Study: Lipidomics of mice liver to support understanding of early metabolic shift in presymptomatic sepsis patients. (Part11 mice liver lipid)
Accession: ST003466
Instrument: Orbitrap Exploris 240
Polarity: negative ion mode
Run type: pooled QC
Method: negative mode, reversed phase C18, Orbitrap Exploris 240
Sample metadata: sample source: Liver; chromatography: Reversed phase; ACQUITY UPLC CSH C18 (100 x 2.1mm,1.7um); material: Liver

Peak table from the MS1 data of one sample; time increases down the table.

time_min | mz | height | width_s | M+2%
12.13 | 874.578 | 2.1e5 | 15 | 16
12.13 | 1004.536 | 8.9e4 | 15 | -
12.17 | 936.549 | 1.1e5 | 15 | -
12.18 | 796.563 | 7.5e4 | 13 | -
12.20 | 1026.163 | 1.0e5 | 15 | -
12.25 | 888.623 | 4.2e5 | 12 | 20
12.30 | 1015.713 | 1.1e5 | 13 | -
12.34 | 288.936 | 2.6e5 | 179 | -
12.34 | 1014.709 | 1.8e5 | 13 | -
12.45 | 988.692 | 8.7e4 | 11 | -
12.46 | 313.054 | 8.5e4 | 136 | -
12.47 | 1053.605 | 1.2e5 | 14 | -
12.48 | 204.974 | 2.0e5 | 147 | -
12.50 | 752.559 | 3.4e5 | 14 | -
12.50 | 985.617 | 2.0e5 | 14 | 23
12.50 | 1044.127 | 1.5e5 | 11 | -
12.50 | 835.616 | 1.5e5 | 16 | -
12.50 | 1054.157 | 1.5e5 | 11 | -
12.50 | 1057.156 | 1.1e5 | 9 | -
12.50 | 890.565 | 9.0e4 | 15 | 49
12.50 | 1121.593 | 7.3e4 | 12 | -
12.51 | 923.646 | 4.5e5 | 14 | 18
12.51 | 968.581 | 2.1e5 | 17 | -
12.51 | 822.578 | 2.0e5 | 16 | -
12.51 | 991.633 | 1.3e5 | 12 | -
12.51 | 1054.609 | 7.9e4 | 12 | -
12.51 | 1092.521 | 7.7e4 | 16 | -
12.52 | 1025.161 | 1.3e5 | 11 | 93
12.52 | 845.630 | 1.1e5 | 14 | -
12.52 | 465.247 | 1.1e5 | 17 | -
12.52 | 907.621 | 8.6e4 | 13 | -
12.53 | 1030.551 | 2.0e5 | 18 | 31
12.53 | 1048.122 | 1.1e5 | 11 | -
12.53 | 1098.539 | 1.0e5 | 16 | 31
12.53 | 274.960 | 7.3e4 | 24 | -
12.55 | 341.049 | 4.4e5 | 153 | -
12.55 | 346.018 | 3.5e5 | 26 | -
12.55 | 962.564 | 3.1e5 | 15 | -
12.55 | 969.585 | 1.0e5 | 14 | -
12.55 | 1007.235 | 7.5e4 | 11 | 97
12.56 | 884.568 | 1.0e5 | 16 | -
12.57 | 239.949 | 4.8e5 | 3 | -
12.57 | 215.868 | 4.3e5 | 3 | -
12.57 | 225.897 | 3.9e5 | 3 | -
12.57 | 217.865 | 3.1e5 | 3 | -
12.57 | 1046.124 | 2.4e5 | 11 | -
12.57 | 229.921 | 2.3e5 | 3 | -
12.57 | 1056.154 | 1.7e5 | 9 | -
12.57 | 1055.157 | 1.6e5 | 8 | -
12.57 | 231.917 | 1.5e5 | 3 | -
12.57 | 352.854 | 1.4e5 | 3 | -
12.57 | 227.894 | 1.1e5 | 4 | -
12.57 | 313.968 | 9.0e4 | 5 | -
12.57 | 1058.154 | 8.0e4 | 10 | -
12.57 | 271.921 | 8.0e4 | 20 | -
12.57 | 307.936 | 7.2e4 | 4 | -
12.58 | 849.596 | 8.8e4 | 15 | -
12.59 | 897.631 | 1.6e5 | 14 | -
12.60 | 959.604 | 8.3e4 | 11 | -
12.62 | 892.617 | 1.4e5 | 11 | -
12.64 | 1052.172 | 7.7e4 | 9 | -
12.66 | 893.621 | 8.3e4 | 13 | -
12.69 | 249.978 | 3.6e5 | 3 | -
12.69 | 235.926 | 2.9e5 | 3 | -
12.69 | 239.949 | 2.5e5 | 3 | -
12.69 | 225.897 | 2.4e5 | 3 | -
12.69 | 352.854 | 1.3e5 | 3 | -
12.69 | 303.939 | 1.2e5 | 6 | -
12.69 | 1102.088 | 1.2e5 | 10 | -
12.69 | 1100.089 | 8.0e4 | 10 | -
12.69 | 361.889 | 7.4e4 | 4 | -
12.71 | 1011.200 | 2.4e5 | 13 | -
12.72 | 1001.172 | 1.7e5 | 12 | -
12.72 | 1101.090 | 7.9e4 | 10 | -
12.73 | 1081.176 | 2.9e5 | 12 | 75
12.73 | 1004.170 | 1.4e5 | 12 | 31
12.73 | 1029.192 | 9.5e4 | 12 | -
12.74 | 570.847 | 1.4e5 | 134 | -
12.75 | 1079.188 | 2.2e5 | 12 | -
12.75 | 1012.201 | 2.1e5 | 13 | 67
12.75 | 1002.173 | 1.4e5 | 12 | -
12.77 | 1003.170 | 1.8e5 | 12 | -
12.77 | 502.859 | 1.4e5 | 137 | -
12.77 | 1030.190 | 8.4e4 | 12 | -
12.78 | 1028.192 | 1.0e5 | 12 | -
12.79 | 794.570 | 4.9e5 | 12 | 16
12.88 | 638.834 | 1.1e5 | 132 | -
12.93 | 883.625 | 1.0e5 | 15 | -
12.94 | 200.859 | 1.5e5 | 3 | -
12.94 | 908.638 | 1.0e5 | 19 | -
12.97 | 882.622 | 2.1e5 | 16 | -
13.03 | 1100.090 | 7.7e4 | 9 | 102
13.04 | 728.559 | 8.4e4 | 9 | -
13.04 | 1143.139 | 7.8e4 | 8 | 36
13.06 | 1081.173 | 3.2e5 | 9 | -
13.06 | 1003.170 | 2.5e5 | 7 | 46
13.06 | 1028.193 | 2.4e5 | 6 | 94
13.07 | 1079.188 | 2.9e5 | 7 | -
13.07 | 875.144 | 2.0e5 | 7 | 82
13.07 | 1001.172 | 1.9e5 | 7 | -
13.08 | 1013.200 | 1.0e5 | 9 | -
13.10 | 754.338 | 2.2e5 | 5 | 29
13.10 | 752.340 | 1.9e5 | 6 | -
13.10 | 830.646 | 9.8e4 | 10 | -
13.10 | 762.369 | 7.9e4 | 5 | 77
13.11 | 681.512 | 2.0e5 | 5 | -
13.11 | 749.499 | 1.3e5 | 5 | -
13.12 | 753.474 | 1.6e5 | 5 | -
13.12 | 1116.210 | 9.5e4 | 4 | 66
13.13 | 565.281 | 1.0e5 | 7 | -
13.13 | 300.902 | 9.4e4 | 37 | -
13.14 | 608.331 | 1.1e5 | 5 | -
13.15 | 776.559 | 2.6e5 | 6 | -
13.15 | 593.122 | 2.6e5 | 4 | 34
13.17 | 440.889 | 3.3e5 | 177 | -
13.17 | 884.638 | 2.3e5 | 6 | -
13.17 | 1237.222 | 1.8e5 | 5 | 69
13.17 | 248.900 | 1.6e5 | 160 | -
13.18 | 1125.270 | 4.9e5 | 4 | 100
13.18 | 1220.217 | 3.3e5 | 5 | 60
13.18 | 325.184 | 3.1e5 | 37 | -
13.18 | 1238.143 | 1.8e5 | 6 | 86
13.18 | 227.493 | 1.7e5 | 5 | -
13.18 | 1213.158 | 1.4e5 | 5 | -
13.18 | 1141.234 | 1.3e5 | 5 | -
13.19 | 297.047 | 4.8e5 | 4 | -
13.19 | 203.074 | 4.3e5 | 4 | -
13.19 | 752.559 | 2.9e5 | 5 | -
13.19 | 201.071 | 2.6e5 | 4 | -
13.19 | 372.901 | 2.5e5 | 167 | -
13.19 | 926.610 | 2.4e5 | 5 | -
13.19 | 1112.249 | 2.0e5 | 4 | 106
13.19 | 339.200 | 1.9e5 | 16 | -
13.19 | 294.885 | 1.8e5 | 83 | -
13.19 | 1211.262 | 1.7e5 | 5 | -
13.19 | 802.512 | 1.7e5 | 5 | -
13.19 | 1203.135 | 1.5e5 | 7 | -
13.19 | 1183.205 | 1.3e5 | 5 | -
13.19 | 421.226 | 1.2e5 | 33 | -
13.19 | 848.593 | 1.2e5 | 6 | -
13.19 | 321.904 | 1.1e5 | 138 | -
13.20 | 225.025 | 4.7e5 | 4 | -
13.20 | 1213.254 | 3.1e5 | 5 | 63
13.20 | 942.500 | 2.6e5 | 5 | -
13.20 | 576.863 | 2.2e5 | 8 | -
13.20 | 1143.237 | 2.0e5 | 5 | 77
13.20 | 1227.149 | 1.4e5 | 5 | -
13.20 | 1152.186 | 1.3e5 | 3 | -
13.20 | 1218.106 | 1.2e5 | 5 | -
13.20 | 1211.158 | 1.1e5 | 6 | -
13.20 | 430.860 | 1.0e5 | 7 | -
13.20 | 1182.205 | 9.5e4 | 6 | -
13.20 | 316.887 | 8.6e4 | 38 | -
13.21 | 1001.171 | 4.4e5 | 5 | -
13.21 | 894.156 | 4.2e5 | 4 | 40
13.21 | 803.105 | 4.1e5 | 5 | 63
13.21 | 1219.216 | 3.8e5 | 5 | -
13.21 | 1115.210 | 3.7e5 | 5 | -
13.21 | 893.155 | 3.7e5 | 6 | -
13.21 | 880.529 | 3.0e5 | 5 | -
13.21 | 874.512 | 2.8e5 | 5 | -
13.21 | 1061.139 | 2.3e5 | 5 | 98
13.21 | 424.910 | 1.2e5 | 6 | -
13.21 | 714.543 | 9.9e4 | 6 | -
13.22 | 662.573 | 3.2e5 | 5 | -
13.22 | 626.528 | 2.8e5 | 5 | -
13.22 | 653.547 | 2.5e5 | 5 | -
13.22 | 232.915 | 1.7e5 | 19 | -
13.22 | 1087.219 | 1.6e5 | 3 | -
13.22 | 880.140 | 1.2e5 | 3 | -
13.22 | 838.557 | 1.1e5 | 3 | -
13.23 | 770.570 | 4.7e5 | 5 | -
13.23 | 991.204 | 2.8e5 | 3 | 55
13.23 | 1086.220 | 1.3e5 | 3 | -
13.23 | 730.559 | 7.7e4 | 3 | -
13.24 | 764.559 | 3.3e5 | 5 | -
13.24 | 652.544 | 1.9e5 | 3 | -
13.24 | 1207.715 | 1.9e5 | 5 | -
13.24 | 761.578 | 1.1e5 | 3 | -
13.24 | 779.488 | 1.1e5 | 3 | -
13.24 | 780.353 | 9.7e4 | 3 | -
13.25 | 502.137 | 1.3e5 | 17 | -
13.25 | 212.911 | 1.0e5 | 20 | -
13.25 | 494.106 | 7.6e4 | 17 | -
13.25 | 832.547 | 7.4e4 | 3 | -
13.26 | 207.837 | 1.0e5 | 3 | -
13.26 | 492.109 | 8.7e4 | 14 | -
13.27 | 820.583 | 2.0e5 | 4 | -
13.27 | 924.527 | 9.2e4 | 5 | -
13.28 | 852.656 | 4.8e5 | 4 | 14
13.28 | 843.664 | 3.5e5 | 6 | -
13.28 | 862.556 | 2.5e5 | 5 | 24
13.28 | 842.628 | 1.8e5 | 5 | -
13.28 | 565.281 | 1.7e5 | 20 | -
13.28 | 1162.217 | 1.5e5 | 3 | 71
13.28 | 930.545 | 1.3e5 | 4 | -
13.28 | 920.645 | 1.3e5 | 4 | -
13.28 | 1161.217 | 1.2e5 | 4 | -
13.28 | 1088.141 | 1.1e5 | 7 | -
13.28 | 857.672 | 9.9e4 | 5 | -
13.28 | 535.289 | 9.2e4 | 17 | -
13.28 | 886.635 | 7.4e4 | 4 | -
13.30 | 1030.188 | 2.8e5 | 7 | -
13.30 | 219.845 | 1.8e5 | 20 | -
13.30 | 504.135 | 9.7e4 | 14 | -
13.30 | 1194.773 | 7.6e4 | 4 | -
13.31 | 826.642 | 2.4e5 | 4 | -
13.31 | 1011.659 | 1.1e5 | 5 | -
13.31 | 1293.164 | 8.5e4 | 20 | -
13.31 | 950.165 | 7.4e4 | 4 | -
13.32 | 607.328 | 3.5e5 | 24 | -
13.32 | 943.672 | 2.5e5 | 5 | -
13.32 | 917.657 | 1.2e5 | 5 | -
13.32 | 1289.171 | 1.1e5 | 22 | -
13.33 | 816.612 | 1.4e5 | 7 | -
13.34 | 756.575 | 4.1e5 | 5 | -
13.34 | 701.566 | 2.0e5 | 5 | -
13.35 | 1002.708 | 1.5e5 | 3 | -
13.35 | 221.842 | 1.1e5 | 16 | -
13.35 | 205.840 | 1.0e5 | 8 | -
13.35 | 261.892 | 8.6e4 | 21 | -
13.36 | 498.847 | 1.0e5 | 15 | -
13.37 | 609.557 | 2.7e5 | 7 | -
13.37 | 846.622 | 2.5e5 | 5 | -
13.37 | 626.548 | 1.4e5 | 7 | -
13.37 | 974.620 | 1.2e5 | 6 | -
13.37 | 204.974 | 9.3e4 | 22 | -
13.37 | 766.537 | 9.2e4 | 11 | -
13.37 | 869.674 | 8.5e4 | 5 | -
13.38 | 792.611 | 3.5e5 | 5 | -
13.38 | 677.544 | 1.8e5 | 7 | -
13.38 | 771.573 | 1.5e5 | 4 | -
13.38 | 599.528 | 1.4e5 | 7 | -
13.38 | 1238.164 | 9.0e4 | 7 | -
13.38 | 914.608 | 7.7e4 | 5 | -
13.39 | 1062.139 | 3.6e5 | 5 | -
13.39 | 1153.187 | 2.7e5 | 6 | -
13.39 | 608.331 | 1.8e5 | 16 | -
13.39 | 1180.204 | 1.8e5 | 3 | 40
13.39 | 873.669 | 1.2e5 | 5 | -
13.39 | 1211.749 | 1.1e5 | 5 | -
13.39 | 1156.188 | 7.7e4 | 12 | -
13.39 | 870.677 | 7.7e4 | 6 | -
13.40 | 1118.209 | 4.7e5 | 11 | 27
13.40 | 1063.137 | 4.5e5 | 5 | 46
13.40 | 1229.204 | 4.4e5 | 4 | 105
13.40 | 1088.157 | 4.0e5 | 5 | 61
13.40 | 1061.138 | 3.1e5 | 5 | -
13.40 | 1085.132 | 2.6e5 | 6 | 94
13.40 | 1084.150 | 2.0e5 | 5 | -
13.40 | 935.111 | 1.9e5 | 6 | 70
13.40 | 1290.172 | 1.7e5 | 5 | 71
13.40 | 818.627 | 1.3e5 | 8 | -
13.40 | 1162.218 | 1.2e5 | 3 | -
13.40 | 828.591 | 1.1e5 | 3 | -
13.40 | 1041.603 | 9.9e4 | 4 | -
13.40 | 860.599 | 7.9e4 | 6 | -
13.40 | 953.125 | 7.7e4 | 4 | -
13.41 | 846.562 | 2.3e5 | 4 | -
13.41 | 979.634 | 2.0e5 | 5 | -
13.41 | 1032.719 | 1.9e5 | 4 | -
13.41 | 847.657 | 1.7e5 | 3 | -
13.41 | 870.562 | 1.6e5 | 4 | -
13.41 | 848.658 | 1.5e5 | 3 | -
13.41 | 833.628 | 1.2e5 | 3 | -
13.41 | 901.616 | 1.1e5 | 5 | -
13.41 | 914.551 | 9.5e4 | 3 | -
13.41 | 1047.620 | 7.5e4 | 9 | -
13.41 | 1109.591 | 7.5e4 | 3 | -
13.43 | 1019.220 | 2.6e5 | 3 | -
13.43 | 1179.187 | 1.9e5 | 9 | -
13.43 | 786.361 | 1.5e5 | 3 | -
13.43 | 788.358 | 1.2e5 | 3 | -
13.43 | 743.138 | 1.1e5 | 4 | 52
13.43 | 973.617 | 1.0e5 | 4 | -
13.43 | 752.557 | 8.1e4 | 3 | -
13.43 | 215.868 | 7.8e4 | 18 | -
13.44 | 248.960 | 4.1e5 | 23 | -
13.44 | 715.533 | 3.4e5 | 4 | -
13.44 | 888.677 | 3.0e5 | 3 | -
13.44 | 783.521 | 2.1e5 | 4 | -
13.44 | 787.494 | 1.6e5 | 4 | -
13.44 | 930.649 | 1.6e5 | 3 | -
13.44 | 878.648 | 1.5e5 | 3 | 57
13.44 | 1194.772 | 1.4e5 | 4 | -
13.44 | 449.312 | 8.5e4 | 22 | -
13.44 | 467.189 | 8.5e4 | 18 | -
13.44 | 512.166 | 8.0e4 | 3 | -
13.45 | 852.633 | 2.6e5 | 3 | 40
13.45 | 1178.775 | 1.6e5 | 3 | -
13.45 | 910.654 | 7.4e4 | 3 | -
13.46 | 634.822 | 7.5e4 | 9 | -
13.47 | 890.639 | 4.9e5 | 4 | 18
13.47 | 692.340 | 2.3e5 | 3 | -
13.47 | 1152.761 | 1.5e5 | 4 | -
13.47 | 238.932 | 1.1e5 | 15 | -
13.47 | 741.549 | 9.5e4 | 3 | -
13.47 | 395.908 | 9.3e4 | 25 | -
13.47 | 638.834 | 7.8e4 | 9 | -
13.48 | 1126.179 | 1.3e5 | 4 | -
13.49 | 310.931 | 4.5e5 | 31 | -
13.49 | 803.106 | 3.7e5 | 4 | -
13.49 | 893.156 | 3.4e5 | 3 | -
13.49 | 971.189 | 2.9e5 | 3 | -
13.49 | 895.155 | 2.9e5 | 3 | -
13.49 | 446.905 | 2.7e5 | 18 | -
13.49 | 1152.190 | 2.0e5 | 3 | -
13.49 | 1039.198 | 1.8e5 | 3 | 37
13.49 | 368.889 | 1.7e5 | 27 | -
13.49 | 1038.198 | 1.7e5 | 3 | -
13.49 | 1037.198 | 1.5e5 | 4 | -
13.49 | 1100.090 | 1.2e5 | 4 | 87
13.49 | 1180.197 | 1.2e5 | 16 | -
13.49 | 384.935 | 1.2e5 | 14 | -
13.49 | 1101.176 | 9.3e4 | 4 | -
13.49 | 452.922 | 9.1e4 | 12 | -
13.49 | 1125.178 | 9.1e4 | 4 | -
13.50 | 508.876 | 2.4e5 | 61 | -
13.50 | 1155.184 | 1.7e5 | 3 | -
13.50 | 582.880 | 1.2e5 | 10 | -
13.50 | 897.153 | 9.5e4 | 3 | -
13.50 | 370.886 | 9.4e4 | 7 | -
13.51 | 300.902 | 1.7e5 | 10 | -
13.51 | 712.838 | 9.9e4 | 16 | -
13.52 | 362.940 | 1.1e5 | 8 | -
13.52 | 504.864 | 1.0e5 | 18 | -
13.54 | 816.179 | 4.1e5 | 3 | 41
13.54 | 905.228 | 3.4e5 | 3 | 82
13.54 | 743.139 | 2.9e5 | 4 | -
13.54 | 964.211 | 2.6e5 | 3 | -
13.54 | 593.122 | 2.3e5 | 3 | 42
13.54 | 745.137 | 1.3e5 | 4 | -
13.54 | 294.953 | 1.1e5 | 21 | -
13.54 | 833.189 | 9.9e4 | 3 | -
13.54 | 703.508 | 9.7e4 | 3 | -
13.54 | 829.504 | 9.4e4 | 3 | -
13.55 | 1022.690 | 2.4e5 | 4 | 76
13.55 | 1100.708 | 2.0e5 | 3 | -
13.55 | 757.543 | 1.3e5 | 3 | -
13.55 | 644.850 | 1.3e5 | 19 | -
13.55 | 436.877 | 1.1e5 | 20 | -
13.55 | 1168.691 | 9.1e4 | 3 | -
13.56 | 796.547 | 2.5e5 | 5 | -
13.56 | 514.893 | 1.9e5 | 21 | -
13.56 | 306.919 | 1.3e5 | 18 | -
13.56 | 1017.729 | 1.3e5 | 3 | -
13.56 | 864.533 | 1.2e5 | 4 | -
13.56 | 520.910 | 7.3e4 | 10 | -
13.57 | 754.575 | 2.7e5 | 5 | -
13.57 | 1154.189 | 2.5e5 | 4 | -
13.57 | 1178.775 | 1.7e5 | 5 | -
13.57 | 1128.179 | 1.3e5 | 4 | -
13.58 | 893.156 | 3.7e5 | 3 | 65
13.58 | 872.683 | 2.2e5 | 3 | -
13.58 | 1151.187 | 1.6e5 | 3 | -
13.59 | 846.667 | 2.1e5 | 3 | -
13.59 | 804.591 | 2.0e5 | 5 | -
13.59 | 676.588 | 1.8e5 | 3 | -
13.59 | 1010.633 | 1.8e5 | 6 | -
13.59 | 1156.188 | 9.5e4 | 9 | -
13.60 | 1061.636 | 4.7e5 | 5 | -
13.60 | 846.562 | 3.1e5 | 3 | -
13.60 | 909.637 | 2.9e5 | 4 | -
13.60 | 973.647 | 2.4e5 | 5 | -
13.60 | 1129.624 | 2.1e5 | 5 | -
13.60 | 1121.208 | 1.7e5 | 8 | -
13.60 | 1041.634 | 1.4e5 | 4 | -
13.60 | 227.492 | 1.3e5 | 5 | -
13.60 | 999.601 | 1.3e5 | 5 | -
13.60 | 1252.147 | 1.1e5 | 5 | -
13.61 | 874.664 | 4.5e5 | 5 | 20
13.61 | 941.637 | 3.1e5 | 4 | -
13.61 | 201.071 | 2.9e5 | 5 | -
13.61 | 983.619 | 2.8e5 | 6 | 63
13.61 | 203.074 | 2.6e5 | 4 | -
13.61 | 1301.169 | 2.4e5 | 4 | 85
13.61 | 298.047 | 1.8e5 | 3 | -
13.61 | 1045.589 | 1.8e5 | 5 | 68
13.61 | 1051.606 | 1.7e5 | 5 | -
13.61 | 1191.594 | 1.7e5 | 4 | -
13.61 | 932.620 | 1.5e5 | 5 | -
13.61 | 1299.165 | 1.5e5 | 3 | -
13.61 | 797.653 | 1.3e5 | 5 | -
13.61 | 977.607 | 1.2e5 | 5 | -
13.61 | 1185.578 | 1.1e5 | 4 | -
13.62 | 1293.237 | 3.3e5 | 4 | 86
13.62 | 1085.127 | 3.1e5 | 5 | 97
13.62 | 1123.608 | 2.9e5 | 6 | -
13.62 | 1187.749 | 2.2e5 | 6 | -
13.62 | 1286.280 | 2.1e5 | 4 | -
13.62 | 971.654 | 1.9e5 | 4 | -
13.62 | 1009.623 | 1.9e5 | 5 | -
13.62 | 1198.286 | 1.4e5 | 3 | -
13.62 | 1113.577 | 1.1e5 | 6 | -
13.62 | 326.188 | 7.9e4 | 8 | -
13.63 | 1176.183 | 5.0e5 | 16 | 77
13.63 | 1262.179 | 4.8e5 | 5 | -
13.63 | 1254.146 | 2.5e5 | 5 | 82
13.63 | 593.122 | 2.2e5 | 4 | -
13.63 | 941.205 | 1.9e5 | 4 | -
